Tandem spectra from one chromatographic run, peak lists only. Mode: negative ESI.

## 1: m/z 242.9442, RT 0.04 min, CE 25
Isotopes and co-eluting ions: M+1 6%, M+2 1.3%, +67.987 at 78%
174.9559 [100], 146.9608 [26]

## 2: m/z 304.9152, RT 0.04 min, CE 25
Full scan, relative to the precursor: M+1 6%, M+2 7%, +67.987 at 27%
174.9560 [100], 146.9608 [16]

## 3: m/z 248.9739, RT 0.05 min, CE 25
112.9849 [100], 248.9741 [98], 180.9123 [25], 180.9238 [9]

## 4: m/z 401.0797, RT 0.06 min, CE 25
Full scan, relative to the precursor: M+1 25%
331.1099 [100], 357.0879 [63], 112.9851 [52], 313.0990 [41], 248.9063 [13],
264.9364 [12], 215.0959 [11], 333.0001 [10], 180.9734 [10], 131.1302 [9]

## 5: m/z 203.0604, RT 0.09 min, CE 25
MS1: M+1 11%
161.0130 [100], 203.0604 [23], 118.9655 [11], 114.9379 [8], 156.9988 [6],
158.9977 [4]

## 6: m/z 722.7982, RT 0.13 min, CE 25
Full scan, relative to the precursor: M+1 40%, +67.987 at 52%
304.9153 [100], 112.9849 [50], 174.9561 [41], 450.8693 [37], 382.8714 [37],
102.9554 [30], 283.0972 [28], 450.5327 [27], 434.8697 [26], 505.8227 [24]

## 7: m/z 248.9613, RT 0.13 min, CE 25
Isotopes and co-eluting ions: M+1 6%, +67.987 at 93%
112.9849 [100], 180.9122 [25], 180.9237 [10]

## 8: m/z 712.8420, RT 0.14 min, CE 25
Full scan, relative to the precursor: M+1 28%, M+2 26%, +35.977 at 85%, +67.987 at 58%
304.9149 [100], 213.9626 [31], 112.9851 [27], 174.9567 [24], 372.9029 [14],
301.9456 [13], 440.8343 [12], 689.7083 [9], 508.8211 [9], 442.3629 [8]

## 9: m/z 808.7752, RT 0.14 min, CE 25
112.9851 [100], 409.2291 [69], 449.4495 [66], 254.7558 [64], 711.7763 [64],
145.0341 [58]

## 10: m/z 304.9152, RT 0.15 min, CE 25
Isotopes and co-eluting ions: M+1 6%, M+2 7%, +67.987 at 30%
174.9559 [100], 146.9608 [17]

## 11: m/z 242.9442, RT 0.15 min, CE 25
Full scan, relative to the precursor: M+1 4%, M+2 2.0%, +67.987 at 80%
174.9559 [100], 146.9607 [26]

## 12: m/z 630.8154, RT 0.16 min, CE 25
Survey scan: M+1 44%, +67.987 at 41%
216.0808 [100], 112.9851 [89], 426.8526 [54], 471.4237 [52], 218.0698 [50]

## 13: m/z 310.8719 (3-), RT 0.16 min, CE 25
174.9559 [100], 242.9442 [9], 146.9609 [5], 282.8806 [4]

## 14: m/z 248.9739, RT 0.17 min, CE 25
248.9740 [100], 112.9849 [92], 180.9121 [20], 180.9238 [9]

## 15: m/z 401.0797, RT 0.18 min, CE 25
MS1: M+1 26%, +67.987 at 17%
331.1096 [100], 357.0893 [66], 313.0988 [43], 112.9852 [39], 264.9395 [14],
248.9053 [11], 249.2957 [8], 307.3180 [8]

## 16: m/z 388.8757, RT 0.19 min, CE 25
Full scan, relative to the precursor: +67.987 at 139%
174.9557 [100], 320.8874 [10], 252.9118 [7], 224.7896 [6], 211.9675 [6],
244.1857 [6], 232.0493 [6], 184.8969 [5]

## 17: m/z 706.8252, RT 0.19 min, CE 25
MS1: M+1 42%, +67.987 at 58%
304.9153 [100], 434.8739 [95], 112.9850 [29], 174.9562 [27], 301.9482 [13],
375.4633 [13], 404.7036 [13], 534.8572 [13], 189.8835 [13], 454.5536 [11]

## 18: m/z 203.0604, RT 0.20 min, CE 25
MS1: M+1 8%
161.0129 [100], 203.0604 [24], 118.9657 [12], 114.9382 [8], 158.9975 [4]

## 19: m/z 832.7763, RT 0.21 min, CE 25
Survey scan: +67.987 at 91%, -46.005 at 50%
301.9060 [100], 112.9847 [89], 809.5140 [56], 117.1349 [51], 143.1553 [49],
779.7144 [48]

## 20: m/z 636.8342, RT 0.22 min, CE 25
112.9851 [100], 296.8854 [83], 216.2662 [66], 89.8624 [51], 631.1429 [51],
279.0276 [50], 173.9125 [49], 334.0679 [49], 315.8726 [49]

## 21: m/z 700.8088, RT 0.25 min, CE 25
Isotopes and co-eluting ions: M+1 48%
304.9156 [100], 112.9851 [63], 252.0901 [29], 222.0203 [26], 126.0114 [24],
215.8458 [23], 240.8367 [22]

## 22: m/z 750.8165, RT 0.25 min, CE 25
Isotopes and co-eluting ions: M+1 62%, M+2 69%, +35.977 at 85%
112.9849 [100], 410.8776 [83], 478.8683 [54], 342.8922 [47], 655.1097 [46],
528.3565 [44], 102.9559 [39], 101.8534 [38], 82.0012 [37]

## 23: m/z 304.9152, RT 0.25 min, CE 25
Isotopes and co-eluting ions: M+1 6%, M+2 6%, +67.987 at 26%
174.9559 [100], 146.9608 [16]

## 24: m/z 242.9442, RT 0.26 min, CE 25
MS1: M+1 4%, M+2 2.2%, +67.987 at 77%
174.9559 [100], 146.9608 [26]

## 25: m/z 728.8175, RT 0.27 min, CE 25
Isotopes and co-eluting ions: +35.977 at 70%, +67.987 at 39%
304.9147 [100], 112.9850 [77], 174.9554 [56], 242.9431 [39], 309.0770 [36],
301.9414 [34], 388.8890 [33], 625.0797 [32], 205.1805 [31], 320.8908 [29]

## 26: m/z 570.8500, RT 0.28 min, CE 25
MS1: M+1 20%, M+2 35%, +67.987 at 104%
304.9153 [100], 434.8735 [39], 174.9558 [31], 227.9023 [4], 156.1048 [4],
323.9983 [4]

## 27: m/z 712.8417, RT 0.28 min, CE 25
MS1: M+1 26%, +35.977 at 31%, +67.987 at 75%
304.9160 [100], 112.9850 [23], 301.9463 [18], 174.9552 [17], 372.9068 [16],
508.8187 [13], 288.9367 [13], 672.2750 [10], 440.8296 [10], 525.5756 [10]

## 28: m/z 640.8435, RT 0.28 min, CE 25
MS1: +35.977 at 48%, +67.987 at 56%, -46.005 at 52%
215.1619 [100], 284.9304 [57], 112.9852 [55], 164.9275 [48], 616.5765 [45],
75.0560 [44], 363.2827 [41], 105.0325 [36]

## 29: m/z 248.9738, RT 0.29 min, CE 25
248.9739 [100], 112.9849 [93], 180.9122 [23], 180.9233 [9]

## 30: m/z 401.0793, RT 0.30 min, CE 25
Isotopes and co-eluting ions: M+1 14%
331.1095 [100], 357.0908 [60], 313.0993 [43], 112.9850 [42], 264.8775 [15],
248.9081 [12], 174.9569 [12], 264.9370 [9], 161.7961 [8]

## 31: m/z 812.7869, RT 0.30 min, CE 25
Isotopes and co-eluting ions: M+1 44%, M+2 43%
112.9850 [100], 529.4822 [52], 730.6135 [48], 102.9565 [44], 174.9565 [44],
131.9478 [41], 128.9727 [39], 127.8344 [38]

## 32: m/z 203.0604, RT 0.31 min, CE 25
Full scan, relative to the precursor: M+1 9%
161.0130 [100], 203.0604 [21], 118.9656 [10], 114.9380 [9], 158.9977 [4]

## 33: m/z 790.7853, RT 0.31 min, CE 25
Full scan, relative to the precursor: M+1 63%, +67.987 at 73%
304.9147 [100], 112.9850 [58], 277.8177 [36], 293.7342 [36], 166.8116 [34],
228.0574 [34], 155.9187 [32]

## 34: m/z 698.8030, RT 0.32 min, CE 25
112.9850 [100], 213.8966 [99], 278.9150 [43], 494.8509 [37], 257.2673 [33],
401.0000 [33], 678.5900 [33], 424.2552 [31], 289.3625 [29], 334.3297 [29]

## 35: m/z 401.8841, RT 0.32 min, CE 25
129.9754 [100], 215.1024 [60], 358.0920 [56], 305.9001 [46], 332.1142 [43],
265.9442 [31], 87.0717 [27]

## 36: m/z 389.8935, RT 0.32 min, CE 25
191.9473 [100], 216.0899 [47], 321.9062 [31], 260.1951 [26], 275.0432 [24],
150.9241 [23], 106.9894 [23]

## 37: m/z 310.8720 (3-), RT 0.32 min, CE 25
174.9559 [100], 242.9442 [9], 282.8796 [4], 310.8748 [4]

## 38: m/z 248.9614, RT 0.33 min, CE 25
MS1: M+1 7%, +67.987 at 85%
112.9850 [100], 180.9123 [24], 180.9234 [8]

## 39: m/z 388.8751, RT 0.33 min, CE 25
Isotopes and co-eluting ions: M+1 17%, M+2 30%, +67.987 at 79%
174.9561 [100], 276.8976 [17], 252.9122 [12], 319.0098 [6], 133.0446 [5]

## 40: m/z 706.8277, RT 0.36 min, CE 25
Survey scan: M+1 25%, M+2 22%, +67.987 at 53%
304.9136 [100], 434.8756 [89], 174.9563 [32], 112.9851 [29], 215.8441 [25],
285.0489 [14], 570.7896 [14], 443.4235 [13], 327.0861 [13], 312.9820 [12]

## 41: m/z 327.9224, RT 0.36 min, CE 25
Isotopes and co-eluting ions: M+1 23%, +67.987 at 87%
191.9463 [100], 214.0039 [31], 174.9558 [11], 301.9055 [10], 281.8553 [9],
259.8717 [9], 103.8709 [8], 172.7993 [8], 146.9376 [8]

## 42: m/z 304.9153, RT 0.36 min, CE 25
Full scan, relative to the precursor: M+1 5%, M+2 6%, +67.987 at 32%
174.9559 [100], 146.9608 [16]

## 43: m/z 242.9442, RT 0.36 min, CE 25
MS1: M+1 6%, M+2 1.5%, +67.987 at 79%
174.9559 [100], 146.9608 [27]

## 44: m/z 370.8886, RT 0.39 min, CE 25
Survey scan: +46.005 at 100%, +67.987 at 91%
166.9239 [100], 174.9557 [40], 234.9113 [32], 292.1076 [15]

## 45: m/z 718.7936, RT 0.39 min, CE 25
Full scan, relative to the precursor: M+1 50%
242.9450 [100], 174.9564 [79], 446.8463 [53], 310.9322 [51], 112.9848 [47],
378.8626 [39], 378.9149 [33], 102.9560 [31], 304.9149 [30], 102.1285 [24]

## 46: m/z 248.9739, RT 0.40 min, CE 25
248.9740 [100], 112.9849 [77], 180.9123 [18], 180.9237 [6]

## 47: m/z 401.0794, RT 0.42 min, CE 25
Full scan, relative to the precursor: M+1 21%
331.1100 [100], 357.0895 [72], 313.0999 [55], 112.9853 [50], 264.8740 [15],
248.9043 [12], 180.9738 [10]

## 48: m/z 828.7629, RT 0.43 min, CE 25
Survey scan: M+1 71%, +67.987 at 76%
112.9851 [100], 584.9504 [80], 261.0692 [68], 108.0193 [63]

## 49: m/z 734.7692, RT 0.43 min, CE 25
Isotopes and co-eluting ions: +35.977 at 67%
112.9848 [100], 530.8071 [50], 174.9564 [48], 523.6584 [44], 269.0863 [38],
238.2809 [35]

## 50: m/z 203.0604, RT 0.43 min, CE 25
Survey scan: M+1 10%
161.0129 [100], 203.0604 [24], 118.9654 [10], 114.9381 [9], 156.9989 [6],
158.9971 [5]

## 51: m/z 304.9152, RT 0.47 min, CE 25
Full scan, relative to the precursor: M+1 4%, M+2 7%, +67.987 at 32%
174.9559 [100], 146.9608 [17]

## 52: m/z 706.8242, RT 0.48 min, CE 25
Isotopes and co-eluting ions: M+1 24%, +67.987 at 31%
304.9150 [100], 434.8747 [83], 174.9557 [22], 112.9850 [22], 214.1104 [21],
301.9050 [21], 214.1301 [16], 630.6552 [15], 645.6190 [15], 105.0432 [12]

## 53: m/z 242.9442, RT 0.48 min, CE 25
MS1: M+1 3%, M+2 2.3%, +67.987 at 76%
174.9559 [100], 146.9608 [27]

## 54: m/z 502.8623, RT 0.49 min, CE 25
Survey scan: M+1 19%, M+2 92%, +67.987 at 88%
304.9151 [100], 174.9563 [44], 434.8765 [14], 430.9860 [6], 223.0943 [6],
282.8018 [5], 172.0613 [5]

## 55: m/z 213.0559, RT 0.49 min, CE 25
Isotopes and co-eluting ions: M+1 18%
213.0560 [100], 168.9391 [4], 150.9152 [3], 114.9507 [2]

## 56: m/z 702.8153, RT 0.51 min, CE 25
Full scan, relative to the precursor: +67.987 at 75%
112.9851 [100], 301.9034 [97], 294.8880 [93], 174.9575 [81], 304.9122 [78],
102.9558 [49], 260.2051 [46], 92.0873 [44], 280.9173 [44], 278.9140 [43]

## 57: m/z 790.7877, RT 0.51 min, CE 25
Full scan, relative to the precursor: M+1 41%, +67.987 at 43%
304.9163 [100], 174.9566 [73], 112.9847 [53], 434.8756 [50], 279.2755 [43],
544.9532 [43], 277.7770 [37]

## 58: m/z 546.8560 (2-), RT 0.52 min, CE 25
274.9053 [100], 342.8913 [92], 410.8750 [50], 997.7008 [27], 217.9309 [26],
432.8897 [25], 425.1031 [25], 493.5901 [23], 387.4699 [23], 112.9847 [23]

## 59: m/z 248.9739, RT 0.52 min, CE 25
248.9739 [100], 112.9849 [86], 180.9121 [20], 180.9234 [8]

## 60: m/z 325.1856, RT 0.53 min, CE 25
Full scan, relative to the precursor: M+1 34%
325.1848 [100], 189.0075 [31], 174.9564 [19], 188.9501 [14], 146.9610 [12],
301.9490 [10], 144.9432 [8], 108.9228 [8], 188.9322 [7], 178.9497 [7]

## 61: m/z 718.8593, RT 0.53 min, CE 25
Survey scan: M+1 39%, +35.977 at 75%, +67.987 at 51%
242.9440 [100], 174.9561 [68], 446.8519 [53], 112.9849 [48], 304.9142 [38],
310.9344 [35], 601.1307 [27], 527.1653 [26], 361.1166 [22], 115.9610 [22]

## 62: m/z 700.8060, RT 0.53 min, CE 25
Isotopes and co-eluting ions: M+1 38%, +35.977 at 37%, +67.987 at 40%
304.9156 [100], 112.9849 [63], 216.1057 [52], 174.9550 [47], 434.8743 [44],
102.9563 [44], 564.7463 [41], 79.0763 [40], 268.7729 [34]

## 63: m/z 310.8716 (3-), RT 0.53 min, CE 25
174.9559 [100], 242.9441 [10], 282.8799 [4]

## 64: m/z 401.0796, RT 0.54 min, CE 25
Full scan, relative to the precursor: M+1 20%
331.1104 [100], 357.0895 [57], 112.9850 [51], 313.0975 [37], 264.8743 [13],
264.9377 [9], 370.0600 [8], 174.9559 [8], 181.9949 [7]

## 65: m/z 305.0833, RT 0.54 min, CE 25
174.9559 [100], 146.9608 [18], 305.0830 [7]

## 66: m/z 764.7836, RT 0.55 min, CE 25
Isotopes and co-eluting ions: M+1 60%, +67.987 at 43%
112.9848 [100], 278.9164 [67], 548.6707 [59], 406.8738 [56], 413.9846 [54],
165.0609 [54], 159.8840 [49]

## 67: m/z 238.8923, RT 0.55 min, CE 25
102.9562 [100], 238.8927 [75], 170.8820 [14], 223.0286 [9], 217.9356 [9],
170.9436 [9], 112.9850 [8], 176.9990 [7]

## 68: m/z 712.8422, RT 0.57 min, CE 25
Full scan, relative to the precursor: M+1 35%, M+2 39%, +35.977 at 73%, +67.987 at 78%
304.9147 [100], 214.0078 [23], 174.9567 [21], 372.9052 [20], 112.9849 [16],
301.9473 [10], 523.5134 [9], 290.7143 [8], 126.8690 [8]

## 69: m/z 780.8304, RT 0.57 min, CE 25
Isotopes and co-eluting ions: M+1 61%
304.9161 [100], 112.9846 [27], 508.8204 [22], 311.4839 [20], 121.3135 [17]

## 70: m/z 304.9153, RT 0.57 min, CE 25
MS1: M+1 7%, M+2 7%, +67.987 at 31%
174.9559 [100], 146.9608 [17]

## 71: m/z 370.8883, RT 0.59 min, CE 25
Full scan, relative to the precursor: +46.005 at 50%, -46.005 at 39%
166.9243 [100], 174.9560 [70], 234.9117 [26], 216.5047 [24], 116.4549 [15]

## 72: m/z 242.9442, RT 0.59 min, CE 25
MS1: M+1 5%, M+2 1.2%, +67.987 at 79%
174.9559 [100], 146.9608 [26]

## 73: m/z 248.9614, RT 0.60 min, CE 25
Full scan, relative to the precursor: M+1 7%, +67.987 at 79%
112.9849 [100], 180.9123 [24], 180.9238 [9]

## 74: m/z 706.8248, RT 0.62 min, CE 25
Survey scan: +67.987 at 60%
304.9136 [100], 434.8742 [84], 112.9849 [35], 174.9553 [29]

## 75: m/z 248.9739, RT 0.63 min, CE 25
248.9740 [100], 112.9849 [86], 180.9121 [19], 180.9236 [9]

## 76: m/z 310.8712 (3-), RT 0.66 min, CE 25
174.9559 [100], 242.9444 [11]

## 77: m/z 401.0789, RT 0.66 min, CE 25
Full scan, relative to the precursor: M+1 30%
331.1107 [100], 357.0905 [71], 112.9849 [47], 313.1001 [45], 264.9369 [15],
196.8875 [13], 248.9075 [13], 264.8754 [11], 180.9725 [10], 254.2376 [9]

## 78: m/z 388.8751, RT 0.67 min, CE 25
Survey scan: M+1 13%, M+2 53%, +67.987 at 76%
174.9560 [100], 276.8972 [14], 146.9613 [8], 216.8940 [8], 184.9507 [8],
252.9110 [7], 331.9120 [7], 187.2072 [6], 174.0606 [6], 116.9589 [6]

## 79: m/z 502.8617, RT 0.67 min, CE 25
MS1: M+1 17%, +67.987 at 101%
304.9151 [100], 174.9559 [54], 434.8682 [11], 434.9690 [9], 215.8532 [9],
75.1104 [7], 203.2373 [7], 194.1028 [7], 192.2217 [7], 84.9777 [6]

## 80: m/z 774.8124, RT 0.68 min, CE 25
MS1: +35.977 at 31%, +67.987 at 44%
434.8739 [100], 304.9161 [85], 112.9849 [70], 269.0931 [37], 370.1627 [33],
312.6737 [32], 387.8698 [31], 216.0651 [30], 326.9159 [30], 214.8429 [28]

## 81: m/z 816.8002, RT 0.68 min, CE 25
408.8742 [100], 696.7784 [68], 298.7337 [66], 614.3916 [65], 112.9853 [61],
89.9838 [54]

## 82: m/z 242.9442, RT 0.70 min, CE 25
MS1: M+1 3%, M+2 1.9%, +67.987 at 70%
174.9559 [100], 146.9608 [27]

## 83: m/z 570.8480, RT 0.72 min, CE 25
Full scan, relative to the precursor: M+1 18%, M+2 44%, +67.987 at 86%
304.9151 [100], 174.9557 [36], 434.8745 [30], 214.1077 [20], 112.9847 [7]

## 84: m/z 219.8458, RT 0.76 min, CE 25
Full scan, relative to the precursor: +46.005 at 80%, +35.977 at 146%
219.8457 [100], 160.8418 [31], 129.8667 [3], 161.8569 [3]

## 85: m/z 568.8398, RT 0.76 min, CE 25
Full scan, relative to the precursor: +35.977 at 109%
162.1932 [100], 315.4326 [97], 75.1842 [95], 228.0365 [93]

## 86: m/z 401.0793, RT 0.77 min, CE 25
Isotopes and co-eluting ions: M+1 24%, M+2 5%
331.1101 [100], 357.0894 [79], 313.0988 [49], 216.1091 [5]

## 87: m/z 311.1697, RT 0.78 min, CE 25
311.1699 [100], 223.0405 [68], 267.0309 [59], 241.0508 [49], 217.9576 [23],
215.8904 [13], 146.8660 [10], 197.0582 [7], 136.1507 [7], 89.0261 [7]

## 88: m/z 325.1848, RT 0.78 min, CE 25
296.9481 [100], 325.1852 [87], 210.9496 [34], 278.9375 [27], 184.9500 [24],
112.9847 [16], 228.9606 [13], 92.9271 [10], 236.7379 [8], 284.9334 [7]

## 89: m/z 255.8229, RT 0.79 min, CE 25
219.8458 [100], 255.8228 [7]

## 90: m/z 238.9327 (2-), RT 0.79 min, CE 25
144.9451 [100], 238.9328 [92], 112.9849 [74], 96.9593 [69], 144.8711 [23],
181.0694 [21], 181.0515 [17], 217.0171 [13], 192.8882 [12], 223.0311 [11]

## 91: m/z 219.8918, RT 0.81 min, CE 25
160.8418 [100], 219.8917 [25], 161.8570 [9], 91.0214 [7], 129.8665 [7],
92.9272 [7], 94.9242 [6]

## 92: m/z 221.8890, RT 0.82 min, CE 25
162.8388 [100], 180.0665 [50], 221.8889 [25], 112.9849 [23], 178.0874 [9],
164.0712 [9], 94.9243 [7], 177.9127 [6], 107.0494 [6], 115.9198 [5]

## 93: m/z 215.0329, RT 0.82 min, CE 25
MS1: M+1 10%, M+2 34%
96.9213 [100], 94.9242 [94], 154.9470 [58], 157.8627 [52], 125.8728 [48],
215.0311 [34], 89.0238 [20], 179.0562 [16], 196.9948 [13], 157.0362 [13]

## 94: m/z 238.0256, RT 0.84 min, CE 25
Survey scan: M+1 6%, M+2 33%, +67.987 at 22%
180.0665 [100], 238.0258 [48], 102.9561 [12], 202.0487 [6]

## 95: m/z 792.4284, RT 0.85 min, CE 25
112.9849 [100], 248.9608 [68], 316.9493 [49], 180.9727 [33], 102.9559 [27],
384.9344 [15], 295.7337 [12], 602.3348 [11], 631.5849 [11]

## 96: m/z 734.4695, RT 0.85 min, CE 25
112.9853 [100], 102.9560 [86], 104.9530 [71], 240.9297 [40], 308.9180 [38],
94.9245 [37], 230.9005 [35], 228.9039 [34], 178.9787 [29], 314.0359 [27]

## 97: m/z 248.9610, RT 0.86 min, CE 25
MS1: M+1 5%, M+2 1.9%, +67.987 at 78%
112.9849 [100], 181.0698 [4]

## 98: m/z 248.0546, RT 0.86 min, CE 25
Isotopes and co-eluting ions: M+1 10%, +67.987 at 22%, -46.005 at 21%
180.0665 [100], 202.0486 [23], 248.0549 [8], 112.9850 [7]

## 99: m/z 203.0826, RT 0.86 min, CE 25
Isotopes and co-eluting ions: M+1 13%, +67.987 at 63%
203.0827 [100], 116.0499 [36], 159.0924 [21], 142.0657 [11], 186.0560 [4]

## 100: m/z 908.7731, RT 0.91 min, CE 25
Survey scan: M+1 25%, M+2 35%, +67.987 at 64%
248.9608 [100], 112.9849 [85], 316.9488 [65], 180.9732 [33], 384.9363 [28],
452.9270 [12], 767.1508 [7], 84.9348 [7]

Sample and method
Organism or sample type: Homo sapiens
Instrument: ABI Sciex 6600 TripleTOF
Study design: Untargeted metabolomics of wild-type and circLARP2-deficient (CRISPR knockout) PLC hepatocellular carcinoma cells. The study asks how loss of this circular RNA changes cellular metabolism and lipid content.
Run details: material: Cultured cells; genotype: circLARP2 knockout; strain: PLC/PRF/5 (PLC) hepatocellular carcinoma cell line; chromatography: HILIC; ACQUITY UPLC BEH Amide (100 x 2.1mm,1.7um)
Study: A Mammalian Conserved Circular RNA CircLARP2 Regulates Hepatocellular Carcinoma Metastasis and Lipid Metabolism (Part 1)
